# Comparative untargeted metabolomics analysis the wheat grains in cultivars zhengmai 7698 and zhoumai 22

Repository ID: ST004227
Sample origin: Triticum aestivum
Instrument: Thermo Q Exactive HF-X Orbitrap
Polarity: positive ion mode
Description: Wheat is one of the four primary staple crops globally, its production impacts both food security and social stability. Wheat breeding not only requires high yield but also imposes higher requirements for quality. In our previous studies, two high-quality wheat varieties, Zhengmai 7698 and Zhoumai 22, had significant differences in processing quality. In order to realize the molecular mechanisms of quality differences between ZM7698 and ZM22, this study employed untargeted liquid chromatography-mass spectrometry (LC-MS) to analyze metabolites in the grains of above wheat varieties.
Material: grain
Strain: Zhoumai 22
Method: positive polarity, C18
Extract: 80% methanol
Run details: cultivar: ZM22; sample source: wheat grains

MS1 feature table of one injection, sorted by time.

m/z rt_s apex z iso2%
361.285 418 4.5e6 - -
495.344 419 8.8e6 1 -
401.278 419 6.7e6 1 -
441.273 419 4.1e6 - -
365.266 419 1.2e7 1 -
525.303 419 4.0e6 1 -
297.196 420 1.1e7 1 -
433.344 420 5.7e6 - -
319.178 420 5.0e6 - -
299.162 421 6.9e6 1 -
360.251 421 5.7e6 1 -
351.120 421 4.3e6 - -
381.261 421 2.5e7 1 -
430.405 421 1.6e7 1 -
442.368 421 8.0e6 1 -
281.172 421 4.0e6 - -
243.136 422 1.9e7 1 -
297.186 422 6.4e6 - -
417.309 422 3.9e6 1 -
277.216 422 1.1e7 1 -
351.184 422 8.7e6 1 -
295.227 422 6.1e6 1 -
429.273 422 4.8e6 1 -
338.266 423 1.7e7 1 -
567.293 424 1.4e7 1 9
351.214 424 1.3e7 1 -
430.368 424 6.5e6 1 -
383.277 424 5.9e6 1 -
426.373 424 5.5e6 1 -
249.183 424 4.0e6 - -
223.064 424 1.2e7 - -
425.335 424 7.2e6 1 -
361.235 424 5.5e6 1 -
363.251 425 6.7e6 1 -
409.340 425 5.5e6 1 -
267.193 426 6.8e6 - -
493.280 427 2.4e7 1 5
367.282 427 6.6e6 1 -
441.225 427 6.1e6 1 -
374.233 427 5.9e6 - -
241.177 427 5.9e6 - -
1007.536 427 4.1e6 1 -
489.071 427 3.8e6 1 -
537.245 427 1.3e7 1 7
531.237 427 1.0e7 1 -
507.292 427 4.6e6 1 -
317.172 428 1.5e7 1 -
290.209 428 1.4e7 - -
395.288 428 1.7e7 1 -
355.295 428 1.0e7 1 -
373.306 428 4.5e6 1 -
238.178 429 6.7e6 1 -
331.188 429 1.2e7 1 -
389.230 429 8.1e6 1 -
316.321 430 2.5e7 1 -
357.201 431 1.4e7 1 -
383.210 431 5.6e6 1 -
301.177 431 2.5e7 1 -
294.241 431 1.0e7 1 -
302.305 431 9.3e6 1 -
323.159 431 4.8e6 - -
279.232 432 2.9e7 1 -
385.226 432 1.5e7 1 -
353.200 432 1.2e7 1 -
555.313 432 9.3e6 1 -
269.172 432 5.2e6 - -
315.253 432 4.4e6 - -
299.162 432 2.2e7 1 -
277.180 432 1.2e7 1 -
297.242 432 1.0e7 1 -
351.253 432 6.1e6 - -
311.258 432 4.4e6 - -
261.138 432 4.3e6 - -
360.251 434 7.1e6 1 -
393.261 434 9.6e6 - -
183.136 435 9.0e6 - -
241.177 435 7.7e6 - -
367.245 435 6.8e6 1 -
311.201 435 5.6e6 - -
431.277 435 3.8e6 - -
257.151 435 1.6e7 1 -
389.266 436 1.2e7 1 -
574.311 436 5.0e6 1 -
552.329 436 4.2e6 1 -
444.383 437 1.0e7 1 -
558.317 437 7.2e6 - -
350.266 437 4.7e6 1 -
403.293 437 4.3e6 - -
279.193 437 3.7e6 - -
362.266 438 1.7e7 1 -
220.167 438 1.1e7 1 -
198.185 438 8.0e6 - -
313.177 438 4.5e6 1 -
272.295 438 3.9e6 - -
249.185 438 2.8e7 1 -
271.167 438 2.2e7 1 -
303.099 438 6.1e6 1 -
431.325 439 4.9e6 1 -
437.339 440 5.7e6 1 -
298.274 440 5.5e6 1 -
208.167 441 2.1e7 1 -
278.248 441 1.5e7 1 -
246.146 441 1.2e7 1 -
295.188 441 7.3e6 1 -
529.278 441 5.9e6 1 -
413.287 441 4.8e6 1 -
245.175 441 4.7e6 - -
265.177 441 4.5e6 - -
350.209 441 4.1e6 - -
332.219 441 5.5e6 1 -
395.277 441 5.3e6 1 -
365.277 443 1.4e7 1 -
239.162 443 8.4e6 1 -
240.232 443 6.7e6 1 -
343.295 443 5.7e6 1 -
301.214 443 4.5e6 1 -
369.261 443 4.0e6 1 -
471.308 443 3.8e6 1 -
431.288 444 1.3e7 1 9
136.004 444 5.9e6 - -
291.193 445 1.3e7 1 -
332.316 445 1.1e7 1 -
339.251 445 9.2e6 1 -
274.178 445 3.7e6 - -
479.297 446 1.2e7 1 -
272.295 446 1.1e7 1 -
351.251 446 8.4e6 1 -
310.235 446 5.9e6 - -
279.159 448 2.6e7 - -
317.115 448 8.9e6 - -
395.138 448 3.9e6 - -
445.304 448 8.5e6 1 -
291.229 448 5.4e6 - -
251.198 449 8.0e6 - -
338.303 449 3.9e6 - -
322.271 450 2.9e7 1 -
409.256 450 2.0e7 1 -
282.279 450 1.3e7 1 -
355.226 450 1.2e7 1 -
535.221 450 1.1e7 1 -
321.167 450 6.5e6 - -
341.247 450 5.1e6 - -
436.269 450 4.2e6 - -
463.206 450 2.3e7 1 -
191.085 450 1.3e7 1 -
353.268 450 1.2e7 1 -
327.232 450 9.2e6 1 -
277.120 450 7.6e6 1 -
262.178 450 5.2e6 - -
485.188 451 4.2e6 1 -
267.172 451 3.9e6 - -
351.090 451 1.5e7 - -
103.007 451 7.4e6 - -
383.204 452 1.8e7 1 -
248.162 452 7.9e6 1 -
336.231 452 7.1e6 - -
263.237 452 6.8e6 1 -
181.049 453 2.8e7 1 -
382.226 453 5.8e6 - -
121.029 453 4.6e6 - -
301.161 453 4.4e6 - -
347.189 453 4.2e6 1 -
363.111 453 4.1e6 - -
332.316 453 2.9e7 1 -
339.191 453 2.2e7 1 -
579.292 453 8.7e6 1 -
298.274 453 3.7e6 - -
292.224 455 1.8e7 1 -
534.316 455 1.4e7 1 -
512.334 455 1.4e7 1 -
153.005 455 4.5e6 - -
330.204 455 4.4e6 - -
319.225 455 1.8e7 1 -
134.996 455 1.4e7 - -
272.295 455 4.7e6 - -
368.425 455 4.6e6 1 -
451.354 455 4.5e6 - -
419.240 456 5.3e6 1 -
419.183 457 6.7e6 1 -
349.234 457 4.6e6 1 -
362.266 457 4.6e6 1 -
270.183 457 4.7e6 - -
319.130 458 2.6e7 1 -
297.148 458 5.9e6 1 -
337.177 458 6.1e6 1 -
285.242 458 6.0e6 1 -
267.193 458 4.4e6 - -
220.131 459 1.1e7 - -
339.250 460 2.0e7 1 -
367.245 460 7.7e6 1 -
363.250 460 7.4e6 1 -
857.514 460 1.3e7 - -
167.023 460 1.1e7 - -
243.211 460 3.7e6 - -
310.235 461 1.0e7 - -
318.217 461 5.1e6 - -
281.295 461 4.3e6 - -
234.183 461 2.4e7 1 -
320.247 461 1.2e7 - -
352.225 461 5.1e6 - -
212.201 462 1.8e7 1 -
266.209 462 6.5e6 1 -
223.064 463 9.3e6 - -
297.082 463 7.8e6 - -
309.204 463 6.1e6 1 -
217.156 463 5.4e6 - -
313.077 463 5.3e6 1 -
427.068 463 3.9e6 1 -
334.214 463 2.5e7 - -
380.211 463 1.1e7 1 -
431.288 463 7.9e6 1 -
880.500 463 3.8e6 - -
261.221 464 1.4e7 - -
298.274 464 4.2e6 - -
281.191 464 4.3e6 - -
345.240 465 6.9e6 1 -
336.231 465 5.4e6 - -
347.256 465 4.3e6 1 -
347.209 466 2.8e7 1 -
858.518 466 6.6e6 - -
382.226 466 5.3e6 - -
324.251 466 3.8e6 - -
316.179 467 1.3e7 - -
284.153 467 6.8e6 1 -
133.035 467 1.8e7 - -
445.304 467 4.8e6 - -
339.191 468 2.7e7 1 -
206.115 468 1.1e7 1 -
365.200 468 8.2e6 1 -
447.323 468 5.3e6 1 -
179.143 468 4.1e6 - -
330.337 469 2.6e7 1 -
315.193 470 2.2e7 1 -
351.250 470 1.2e7 1 -
405.261 471 1.7e7 1 -
365.268 471 1.3e7 1 -
387.250 471 8.0e6 1 -
247.130 471 4.5e6 - -
301.083 472 1.4e7 1 -
353.268 472 4.8e6 1 -
322.271 473 2.2e7 1 -
879.497 473 7.9e6 - -
419.276 473 3.9e6 - -
346.331 473 3.8e6 - -
349.205 473 2.3e7 1 -
367.215 473 1.0e7 1 -
301.214 473 8.9e6 1 -
409.194 473 7.8e6 1 -
477.181 473 6.2e6 1 -
403.176 473 6.1e6 1 -
309.242 473 5.7e6 - -
381.231 473 4.7e6 - -
335.189 473 4.6e6 1 -
317.180 474 5.5e6 - -
284.295 474 1.2e7 1 -
455.241 474 1.0e7 1 11
286.310 475 9.2e6 1 -
343.215 475 3.8e6 - -
277.216 476 2.9e7 1 -
359.256 476 6.4e6 1 -
333.174 476 5.0e6 - -
135.033 477 1.1e7 - -
373.097 477 5.7e6 - -
369.162 477 2.3e7 1 -
379.114 477 2.1e7 1 -
599.263 477 1.0e7 1 10
405.123 477 7.1e6 1 -
441.084 477 6.7e6 1 -
401.188 477 4.0e6 - -
138.055 477 3.8e6 - -
447.101 478 1.1e7 1 -
330.300 478 8.9e6 1 -
509.071 478 4.5e6 - -
403.232 478 3.9e6 - -
739.552 478 5.1e6 - -
299.306 478 4.1e6 - -
321.287 478 3.9e6 - -
427.357 479 5.7e6 1 -
242.284 480 7.6e6 1 -
507.308 480 8.2e6 1 -
249.182 481 2.0e7 1 -
738.548 481 9.7e6 - -
334.235 481 6.1e6 1 -
358.164 482 4.1e6 2 -
415.282 483 6.4e6 1 -
121.017 483 5.1e6 - -
181.038 484 1.8e7 - -
437.303 484 7.4e6 1 -
397.293 484 5.3e6 1 -
449.339 485 1.1e7 1 -
183.063 485 9.5e6 - -
272.198 485 6.0e6 1 -
629.402 485 5.8e6 1 -
762.984 485 4.6e6 - -
322.272 486 1.7e7 1 -
120.979 486 4.6e6 - -
214.217 486 4.1e6 - -
335.219 486 2.6e7 1 -
357.201 486 4.8e6 - -
361.235 487 2.0e7 1 -
569.345 487 6.0e6 1 -
537.338 487 5.9e6 1 -
367.245 487 3.9e6 1 -
581.365 487 3.8e6 1 -
405.261 487 2.4e7 1 -
449.287 487 1.9e7 1 -
396.456 487 6.4e6 1 -
226.217 488 2.8e7 1 -
493.313 488 1.2e7 1 -
403.245 488 5.0e6 1 -
645.398 489 3.7e6 1 -
197.078 490 6.2e6 - -
771.407 490 5.8e6 1 -
423.283 490 5.0e6 - -
255.232 490 4.5e6 - -
455.240 491 2.2e7 1 6
537.356 491 1.4e7 1 8
307.261 491 5.3e6 - -
387.214 491 3.8e6 - -
293.209 491 1.7e7 1 -
295.133 491 6.8e6 1 -
251.237 491 4.8e6 1 -
331.224 491 4.7e6 1 -
325.162 492 1.3e7 1 -
297.242 492 7.0e6 1 -
583.361 492 5.4e6 1 -
280.263 493 1.4e7 1 -
298.274 493 1.3e7 1 -
358.164 493 1.2e7 2 -
353.268 493 1.1e7 1 -
336.230 493 1.0e7 - -
351.250 493 6.2e6 1 -
367.214 493 4.6e6 1 -
261.221 493 4.1e6 - -
315.193 493 1.6e7 1 -
322.272 494 1.8e7 1 -
311.258 494 4.6e6 - -
214.217 494 1.5e7 1 -
236.198 494 1.0e7 1 -
267.193 494 9.3e6 1 -
289.175 494 4.4e6 - -
309.240 495 6.6e6 - -
397.293 496 6.9e6 1 -
165.061 496 5.1e6 - -
364.282 496 1.3e7 1 -
498.259 497 4.3e6 1 -
276.232 497 1.2e7 1 -
185.115 497 6.0e6 - -
407.240 497 4.0e6 1 -
378.345 498 1.3e7 - -
625.319 498 1.1e7 1 -
351.221 498 6.3e6 1 -
367.260 499 4.6e6 1 -
249.182 499 4.1e6 - -
341.206 500 2.0e7 1 -
279.232 500 1.7e7 1 -
263.237 500 1.6e7 1 -
369.231 500 1.3e7 1 -
411.209 500 8.6e6 1 -
405.192 500 6.7e6 1 -
479.197 500 6.2e6 1 -
245.226 500 5.8e6 1 -
367.214 500 5.0e6 1 -
394.329 500 4.6e6 - -
483.271 500 2.2e7 1 5
299.258 500 8.4e6 1 -
309.326 500 4.1e6 - -
437.303 501 6.2e6 1 -
308.295 502 6.6e6 1 -
397.293 502 5.4e6 1 -
220.935 503 1.1e7 - -
355.152 504 8.3e6 1 -
297.242 504 8.0e6 1 -
366.261 505 9.3e6 - -
342.240 505 6.7e6 1 -
789.388 505 1.2e7 1 12
314.209 505 5.1e6 1 -
278.639 506 4.7e6 2 -
518.324 507 2.4e7 1 6
293.209 507 1.9e7 1 -
290.188 507 4.4e6 - -
315.191 507 4.2e6 - -
608.294 507 3.8e6 1 -
467.313 507 8.6e6 1 -
297.082 507 5.7e6 - -
357.147 507 4.5e6 - -
520.241 508 1.0e7 1 -
371.101 508 7.9e6 1 21
223.064 508 6.3e6 - -
542.249 508 5.2e6 1 -
520.266 508 3.9e6 - -
445.120 508 3.8e6 1 -
297.046 508 3.8e6 - -
476.277 509 2.4e7 1 5
627.335 509 8.8e6 1 -
313.077 509 5.1e6 - -
882.518 509 3.9e6 - -
358.368 509 2.3e7 1 -
263.198 509 5.8e6 - -
443.316 510 1.6e7 1 -
